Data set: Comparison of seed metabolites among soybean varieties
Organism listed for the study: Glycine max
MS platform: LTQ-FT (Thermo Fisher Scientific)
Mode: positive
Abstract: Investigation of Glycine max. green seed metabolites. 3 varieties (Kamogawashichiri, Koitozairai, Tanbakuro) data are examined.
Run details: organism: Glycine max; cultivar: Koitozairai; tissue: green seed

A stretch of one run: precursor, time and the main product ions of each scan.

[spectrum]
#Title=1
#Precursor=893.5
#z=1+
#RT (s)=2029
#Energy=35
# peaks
365.2   7%
405.4   18%
423.3   99%
441.3   13%
549.0   7%
567.0   49%
581.4   88%
585.1   24%
599.3   14%
617.2   5%
632.5   4%
724.6   10%
725.3   100%
742.8   37%
760.8   7%

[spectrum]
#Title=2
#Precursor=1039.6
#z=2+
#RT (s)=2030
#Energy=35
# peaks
405.4   23%
423.4   100%
441.3   10%
566.6   22%
567.2   41%
581.4   74%
584.9   30%
599.1   11%
713.3   13%
717.1   5%
725.2   83%
731.1   32%
742.2   5%
743.1   57%
760.7   13%
889.2   10%
892.5   5%
893.1   7%
906.6   8%
907.2   9%

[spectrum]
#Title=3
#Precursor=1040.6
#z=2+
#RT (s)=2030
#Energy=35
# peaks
405.5   16%
423.4   97%
441.1   13%
549.1   11%
566.9   69%
580.9   8%
581.5   54%
584.8   25%
598.9   5%
599.6   7%
713.1   6%
717.0   5%
725.2   100%
731.1   38%
742.3   17%
743.0   61%
760.8   18%
863.0   6%
889.0   8%
892.9   16%
906.7   6%
907.4   11%

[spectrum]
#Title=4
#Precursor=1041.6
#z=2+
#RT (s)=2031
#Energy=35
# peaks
405.5   21%
423.4   97%
424.4   37%
441.2   18%
567.1   79%
568.1   29%
581.4   73%
582.4   36%
585.1   44%
586.0   17%
725.1   100%
726.2   63%
731.0   68%
732.2   27%
743.0   72%
744.0   62%
761.0   20%
889.2   30%
892.9   32%
894.1   21%
907.0   39%
908.0   23%

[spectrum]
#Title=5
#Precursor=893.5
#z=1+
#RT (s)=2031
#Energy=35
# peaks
293.3   4%
365.5   8%
405.4   14%
423.4   98%
441.5   10%
549.1   5%
566.5   13%
567.2   34%
580.9   11%
581.5   83%
582.5   4%
584.8   14%
585.4   5%
599.1   11%
617.1   7%
725.2   100%
742.9   30%
743.5   8%

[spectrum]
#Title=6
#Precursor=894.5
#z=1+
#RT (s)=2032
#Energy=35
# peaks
365.3   4%
405.3   13%
423.3   68%
424.5   10%
441.3   6%
567.0   57%
568.1   11%
581.3   49%
582.4   17%
585.0   16%
585.9   5%
599.2   7%
600.3   4%
725.2   100%
726.3   21%
742.9   51%
744.3   4%
760.8   10%

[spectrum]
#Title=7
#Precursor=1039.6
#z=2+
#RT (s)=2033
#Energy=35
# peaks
405.5   18%
423.3   100%
441.4   8%
549.2   4%
566.4   8%
567.0   44%
581.4   67%
584.9   15%
599.5   5%
713.2   6%
717.3   5%
725.1   71%
731.0   25%
742.8   35%
743.4   9%
761.0   12%
863.0   7%
875.1   6%
888.9   17%
892.9   14%
907.1   11%

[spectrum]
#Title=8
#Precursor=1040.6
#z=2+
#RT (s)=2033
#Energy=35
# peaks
405.3   19%
423.3   99%
440.9   9%
441.5   10%
549.0   11%
567.1   57%
581.5   91%
584.9   36%
599.3   14%
616.9   8%
713.1   9%
724.6   14%
725.2   100%
731.0   40%
743.0   72%
760.8   21%
863.0   10%
874.9   9%
889.1   11%
893.0   22%
906.8   15%
907.4   9%

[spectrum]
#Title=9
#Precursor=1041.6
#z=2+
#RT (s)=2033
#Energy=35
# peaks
423.4   71%
424.5   42%
441.3   17%
567.1   70%
568.0   19%
581.4   42%
582.5   30%
585.0   32%
586.1   15%
725.2   100%
726.3   33%
731.1   32%
732.1   16%
742.4   21%
743.1   44%
743.9   43%
760.8   17%
889.1   19%
890.0   13%
892.9   22%
906.9   21%
907.8   23%

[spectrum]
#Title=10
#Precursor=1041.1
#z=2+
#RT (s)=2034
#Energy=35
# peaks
365.3   7%
405.5   19%
423.4   75%
441.3   13%
549.0   7%
567.1   73%
568.3   7%
581.4   64%
585.0   29%
599.3   8%
713.0   6%
725.2   100%
731.1   49%
742.4   21%
743.1   65%
760.3   6%
761.0   15%
863.1   11%
875.0   9%
889.1   9%
892.9   25%
907.1   26%

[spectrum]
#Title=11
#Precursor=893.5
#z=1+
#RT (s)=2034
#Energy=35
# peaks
281.2   4%
365.4   7%
405.4   13%
423.3   100%
441.3   6%
548.6   8%
549.4   5%
566.9   67%
581.3   95%
585.0   13%
599.4   10%
725.1   99%
742.5   6%
743.1   34%
760.9   13%

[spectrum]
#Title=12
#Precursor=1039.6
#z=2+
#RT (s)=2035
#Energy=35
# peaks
405.5   23%
423.4   100%
441.2   12%
549.2   9%
567.1   42%
581.3   61%
584.5   4%
585.2   17%
599.0   5%
599.6   4%
713.3   9%
725.1   55%
731.0   20%
742.1   4%
743.0   41%
760.7   11%
874.6   7%
888.6   4%
889.2   8%
907.3   11%

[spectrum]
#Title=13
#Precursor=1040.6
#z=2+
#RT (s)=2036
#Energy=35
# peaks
365.3   5%
405.3   16%
423.3   90%
441.3   10%
548.9   5%
567.0   69%
581.3   71%
585.1   26%
599.5   11%
677.4   4%
713.0   7%
725.1   100%
731.1   31%
743.0   69%
760.8   19%
863.0   8%
875.1   5%
888.7   6%
889.3   7%
893.0   20%
907.0   25%

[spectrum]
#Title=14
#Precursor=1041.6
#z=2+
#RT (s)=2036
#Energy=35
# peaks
405.5   20%
406.5   16%
423.4   100%
424.5   56%
567.2   92%
568.1   47%
581.4   57%
582.5   50%
585.0   35%
586.0   24%
725.2   92%
726.3   80%
731.1   55%
732.2   17%
742.9   73%
743.8   66%
760.9   37%
762.0   19%
888.9   21%
893.1   29%
894.2   26%
907.2   48%

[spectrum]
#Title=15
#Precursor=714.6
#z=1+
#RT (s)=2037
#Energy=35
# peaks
534.5   17%
573.5   10%
696.4   100%

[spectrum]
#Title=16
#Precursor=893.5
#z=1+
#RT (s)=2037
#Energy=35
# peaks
365.5   8%
405.4   27%
417.4   4%
421.6   6%
423.3   100%
424.4   6%
441.4   17%
555.4   6%
567.1   58%
581.4   81%
584.9   27%
599.2   13%
609.0   5%
609.7   9%
724.6   16%
725.3   83%
743.0   38%
760.9   15%
853.3   5%
856.5   4%
874.5   6%

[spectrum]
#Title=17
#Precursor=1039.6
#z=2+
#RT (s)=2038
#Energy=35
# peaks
365.5   7%
405.5   24%
423.3   88%
441.2   14%
533.6   9%
567.0   52%
581.4   100%
585.2   21%
599.3   12%
617.2   5%
713.3   7%
725.1   98%
731.0   33%
742.9   53%
760.8   7%
863.3   5%
874.5   6%
888.9   11%
893.1   9%
906.7   7%
907.3   8%

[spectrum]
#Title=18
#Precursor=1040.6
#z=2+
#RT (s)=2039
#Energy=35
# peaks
405.4   17%
423.3   82%
441.3   12%
549.1   10%
567.0   85%
581.3   72%
584.4   11%
585.1   20%
599.2   9%
713.2   8%
717.1   6%
725.1   100%
730.5   8%
731.2   36%
742.9   79%
760.9   23%
862.9   10%
875.1   9%
889.0   12%
892.7   13%
893.3   7%
907.1   20%

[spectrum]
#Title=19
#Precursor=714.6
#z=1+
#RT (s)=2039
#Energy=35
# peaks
534.4   18%
573.5   10%
574.5   4%
696.4   100%

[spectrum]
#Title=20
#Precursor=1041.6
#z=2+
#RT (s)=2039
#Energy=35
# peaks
405.5   23%
423.3   100%
424.4   60%
441.3   16%
567.0   90%
568.0   44%
581.4   57%
582.4   54%
585.0   39%
586.0   23%
725.1   63%
726.1   83%
731.1   40%
732.0   38%
742.9   80%
743.8   55%
760.9   29%
761.8   19%
862.8   17%
889.2   18%
906.8   34%
907.6   16%

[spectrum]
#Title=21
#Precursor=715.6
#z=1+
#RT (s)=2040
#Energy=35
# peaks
534.4   16%
535.4   5%
552.1   5%
573.5   9%
574.6   4%
696.4   100%
697.4   34%

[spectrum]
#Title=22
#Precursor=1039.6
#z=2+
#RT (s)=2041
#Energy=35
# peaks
322.9   6%
363.5   6%
405.5   22%
423.5   100%
441.2   20%
548.6   7%
549.4   8%
566.9   45%
581.4   68%
584.8   24%
599.5   15%
617.2   6%
713.0   7%
724.5   5%
725.2   85%
731.0   28%
742.9   60%
761.0   17%
875.1   8%
888.9   9%
893.2   6%
906.9   10%

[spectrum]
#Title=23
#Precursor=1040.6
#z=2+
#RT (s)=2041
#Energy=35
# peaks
405.4   19%
423.4   95%
441.3   15%
549.3   15%
566.5   13%
567.2   65%
581.3   66%
585.0   35%
599.2   10%
617.3   6%
713.0   7%
725.2   100%
731.1   46%
742.1   9%
743.0   86%
760.2   6%
761.0   16%
863.3   9%
875.1   6%
888.9   9%
893.0   21%
906.9   19%

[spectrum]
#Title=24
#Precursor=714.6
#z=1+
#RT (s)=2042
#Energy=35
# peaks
534.4   16%
573.5   10%
696.4   100%

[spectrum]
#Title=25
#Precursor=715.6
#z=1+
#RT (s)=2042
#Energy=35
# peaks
534.4   16%
535.4   5%
552.1   5%
573.5   9%
575.6   4%
696.4   100%
697.4   37%

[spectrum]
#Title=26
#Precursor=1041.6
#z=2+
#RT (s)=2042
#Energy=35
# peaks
423.4   93%
424.5   76%
441.2   23%
442.3   17%
567.0   65%
568.2   40%
581.3   42%
582.4   63%
584.6   22%
585.4   25%
586.1   22%
725.1   82%
726.1   100%
731.1   20%
732.1   44%
742.6   39%
743.6   98%
744.3   39%
888.9   31%
893.4   27%
906.9   38%
908.0   25%

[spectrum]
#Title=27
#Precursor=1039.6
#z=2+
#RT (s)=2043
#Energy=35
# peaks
365.4   6%
405.4   27%
423.5   100%
441.3   6%
533.5   9%
548.8   6%
566.9   36%
581.5   81%
584.6   14%
585.3   5%
599.4   14%
713.1   8%
725.2   53%
731.0   21%
742.5   20%
743.2   26%
761.2   5%
875.2   6%
889.0   5%
892.8   5%
893.5   5%
907.1   21%

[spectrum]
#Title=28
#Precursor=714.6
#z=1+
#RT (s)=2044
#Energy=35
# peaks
534.5   15%
573.5   10%
696.4   100%

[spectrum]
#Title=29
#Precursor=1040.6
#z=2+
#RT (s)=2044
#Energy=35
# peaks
365.5   11%
405.4   28%
423.4   100%
424.3   8%
441.4   16%
549.1   8%
567.0   84%
581.3   90%
585.0   33%
599.2   11%
713.1   10%
724.6   21%
725.2   99%
726.1   9%
731.0   38%
742.3   19%
743.1   81%
761.0   23%
862.9   10%
889.2   17%
893.0   20%
907.1   18%

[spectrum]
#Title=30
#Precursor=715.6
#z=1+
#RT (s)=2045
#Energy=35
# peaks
534.5   15%
535.4   5%
573.5   10%
696.4   100%
697.4   32%

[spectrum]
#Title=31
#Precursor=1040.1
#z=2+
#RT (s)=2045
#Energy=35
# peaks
405.5   14%
423.3   85%
441.2   13%
549.1   10%
567.1   44%
581.3   71%
584.9   19%
587.3   6%
599.3   9%
676.9   4%
713.2   10%
725.3   100%
731.2   20%
743.0   56%
760.7   13%
863.2   4%
875.1   6%
888.9   18%
892.9   15%
907.1   18%

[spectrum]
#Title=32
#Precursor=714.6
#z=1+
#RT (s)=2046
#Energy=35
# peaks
534.4   16%
573.5   11%
696.4   100%

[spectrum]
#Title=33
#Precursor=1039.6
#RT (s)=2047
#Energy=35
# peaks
365.4   5%
405.6   8%
423.3   100%
441.4   7%
548.9   9%
567.0   58%
581.4   68%
583.5   5%
585.1   21%
599.3   12%
713.0   6%
725.1   76%
731.0   32%
742.9   30%
761.1   9%
844.9   5%
889.0   13%
906.6   7%
907.3   8%

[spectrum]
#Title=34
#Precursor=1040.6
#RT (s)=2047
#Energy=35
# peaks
405.4   22%
423.3   99%
424.4   10%
441.4   24%
549.1   5%
567.1   61%
581.4   58%
585.0   28%
599.1   20%
617.4   6%
713.4   5%
717.3   9%
725.1   100%
726.4   16%
730.6   11%
731.3   24%
743.0   41%
744.1   10%
761.2   22%
888.9   14%
892.8   8%
907.0   15%

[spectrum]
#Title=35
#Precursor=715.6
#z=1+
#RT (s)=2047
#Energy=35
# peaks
534.4   18%
535.4   4%
573.5   9%
575.5   5%
696.4   100%
697.4   33%

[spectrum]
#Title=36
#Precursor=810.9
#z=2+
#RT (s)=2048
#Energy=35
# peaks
666.2   13%
679.9   30%
680.5   30%
722.7   14%
727.7   4%
736.7   100%
737.7   17%
788.2   12%
789.1   4%
793.7   5%
994.4   5%
1065.5   8%
1066.6   5%
1164.5   15%
1165.6   14%
1221.6   8%
1222.6   7%

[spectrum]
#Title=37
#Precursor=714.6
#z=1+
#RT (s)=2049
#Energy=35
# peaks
534.4   17%
573.5   11%
696.4   100%

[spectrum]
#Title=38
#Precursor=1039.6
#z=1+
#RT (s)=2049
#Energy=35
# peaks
405.4   21%
423.3   100%
449.3   6%
549.1   9%
566.9   58%
567.7   6%
581.4   76%
585.1   38%
599.3   11%
725.0   84%
731.0   44%
742.9   58%
761.0   10%
821.0   9%
863.3   14%
874.7   18%
888.7   15%
892.7   10%
893.3   16%
903.2   8%
906.8   10%
931.6   6%

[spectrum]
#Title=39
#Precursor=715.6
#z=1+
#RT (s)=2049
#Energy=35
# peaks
534.4   15%
535.5   5%
552.2   4%
573.5   9%
574.5   5%
696.4   100%
697.4   36%

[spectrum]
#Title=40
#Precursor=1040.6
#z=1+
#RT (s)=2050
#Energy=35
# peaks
405.4   21%
423.4   86%
424.3   8%
441.3   18%
567.0   55%
581.4   58%
584.9   34%
586.1   9%
599.3   12%
717.4   7%
725.2   100%
726.2   12%
731.0   30%
732.1   15%
742.3   11%
743.0   65%
760.9   20%
875.2   10%
888.3   7%
889.0   9%
893.0   17%
907.3   11%

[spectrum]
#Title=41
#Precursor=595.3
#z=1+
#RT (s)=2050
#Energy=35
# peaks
243.3   4%
317.3   5%
335.3   100%
336.4   5%
559.3   8%
577.2   15%

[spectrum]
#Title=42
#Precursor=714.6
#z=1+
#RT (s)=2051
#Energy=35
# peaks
534.4   15%
573.5   11%
574.5   4%
696.4   100%

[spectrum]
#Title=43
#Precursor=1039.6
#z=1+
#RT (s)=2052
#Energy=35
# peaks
327.3   7%
405.5   33%
422.9   7%
423.5   100%
441.5   12%
567.1   40%
581.4   69%
584.7   26%
592.5   7%
599.3   7%
694.7   7%
725.1   24%
731.0   18%
741.7   12%
742.9   61%
760.9   8%
812.4   7%
888.6   15%
889.4   7%
890.7   9%
892.8   18%
907.1   11%

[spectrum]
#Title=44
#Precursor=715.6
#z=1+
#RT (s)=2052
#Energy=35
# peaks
534.5   14%
535.5   4%
573.5   10%
696.4   100%
697.4   31%

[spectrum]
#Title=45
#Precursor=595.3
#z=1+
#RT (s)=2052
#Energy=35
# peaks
335.3   100%
559.3   8%
577.2   18%

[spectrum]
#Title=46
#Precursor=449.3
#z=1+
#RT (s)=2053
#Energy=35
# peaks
169.1   6%
245.3   5%
263.3   5%
337.3   100%
431.1   35%

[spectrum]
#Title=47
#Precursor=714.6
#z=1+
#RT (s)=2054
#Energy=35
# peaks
534.5   16%
573.6   11%
574.5   4%
696.4   100%

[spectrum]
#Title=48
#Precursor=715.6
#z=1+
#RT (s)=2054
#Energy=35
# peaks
534.4   16%
535.4   5%
552.3   4%
573.5   11%
574.5   5%
575.6   4%
696.5   100%
697.4   36%

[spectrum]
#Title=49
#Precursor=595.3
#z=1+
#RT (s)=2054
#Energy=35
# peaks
335.4   100%
336.4   4%
559.2   6%
577.2   15%

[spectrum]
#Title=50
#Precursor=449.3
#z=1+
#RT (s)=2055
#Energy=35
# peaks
169.1   7%
245.3   4%
263.3   6%
337.3   100%
431.1   31%

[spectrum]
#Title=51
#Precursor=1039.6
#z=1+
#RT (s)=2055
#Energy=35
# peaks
423.4   100%
567.1   53%
581.3   72%
585.1   9%
592.4   11%
648.7   6%
695.7   7%
709.9   28%
722.5   7%
725.1   64%
730.8   20%
743.0   44%
760.7   16%
813.1   6%
821.2   12%
863.4   8%
889.1   15%
891.7   22%
949.7   6%
953.0   7%
1010.0   12%
1021.6   15%

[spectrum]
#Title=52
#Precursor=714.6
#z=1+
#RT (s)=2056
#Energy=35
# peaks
534.4   16%
573.5   11%
574.6   4%
696.4   100%

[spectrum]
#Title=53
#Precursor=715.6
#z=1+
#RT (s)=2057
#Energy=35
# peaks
534.5   16%
535.5   5%
552.2   5%
573.5   10%
574.5   5%
696.4   100%
697.4   33%

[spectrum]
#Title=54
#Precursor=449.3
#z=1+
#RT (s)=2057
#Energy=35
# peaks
169.1   7%
245.3   6%
263.3   6%
337.3   100%
431.1   33%

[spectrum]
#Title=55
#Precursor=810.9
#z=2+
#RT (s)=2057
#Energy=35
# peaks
666.1   21%
680.1   62%
681.1   14%
722.7   19%
723.6   4%
727.7   6%
736.6   100%
737.6   20%
788.0   15%
788.8   6%
793.3   10%
994.6   5%
1065.6   4%
1164.6   20%
1165.7   10%
1221.7   9%
1222.7   7%

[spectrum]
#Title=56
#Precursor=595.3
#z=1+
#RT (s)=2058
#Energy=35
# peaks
335.4   100%
559.3   7%
577.2   22%

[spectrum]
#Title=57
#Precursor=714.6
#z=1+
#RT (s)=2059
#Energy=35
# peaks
534.4   16%
573.5   11%
574.6   4%
696.4   100%

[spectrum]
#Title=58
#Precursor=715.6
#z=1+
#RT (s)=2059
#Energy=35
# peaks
534.4   16%
535.5   5%
552.1   5%
573.5   11%
696.4   100%
697.4   36%

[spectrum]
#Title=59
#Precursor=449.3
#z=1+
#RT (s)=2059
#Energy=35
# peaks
169.1   8%
245.4   7%
263.3   5%
337.3   100%
431.1   32%

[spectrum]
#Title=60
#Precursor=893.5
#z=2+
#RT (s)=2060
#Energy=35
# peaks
365.4   8%
393.4   10%
405.3   18%
423.4   77%
441.4   37%
567.1   40%
581.3   95%
585.1   43%
598.5   11%
599.1   41%
617.1   40%
664.4   20%
717.0   9%
725.1   78%
726.3   8%
743.1   100%
752.4   28%
761.0   85%
818.3   18%
827.2   14%
827.8   8%
1025.1   8%

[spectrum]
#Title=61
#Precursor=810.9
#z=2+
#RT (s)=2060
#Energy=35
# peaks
308.1   5%
666.1   22%
680.1   100%
681.0   16%
722.3   12%
723.0   15%
727.7   8%
728.4   5%
736.4   94%
737.0   58%
737.7   22%
788.0   14%
788.7   10%
793.3   10%
994.6   5%
1065.6   8%
1066.7   5%
1164.6   22%
1165.7   16%
1166.8   4%
1221.7   10%
1222.7   9%

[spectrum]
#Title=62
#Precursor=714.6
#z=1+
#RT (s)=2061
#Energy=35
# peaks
534.4   17%
573.5   11%
696.4   100%

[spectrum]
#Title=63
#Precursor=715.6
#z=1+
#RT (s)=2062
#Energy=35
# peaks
534.5   15%
535.5   4%
552.2   4%
573.5   10%
696.4   100%
697.4   29%
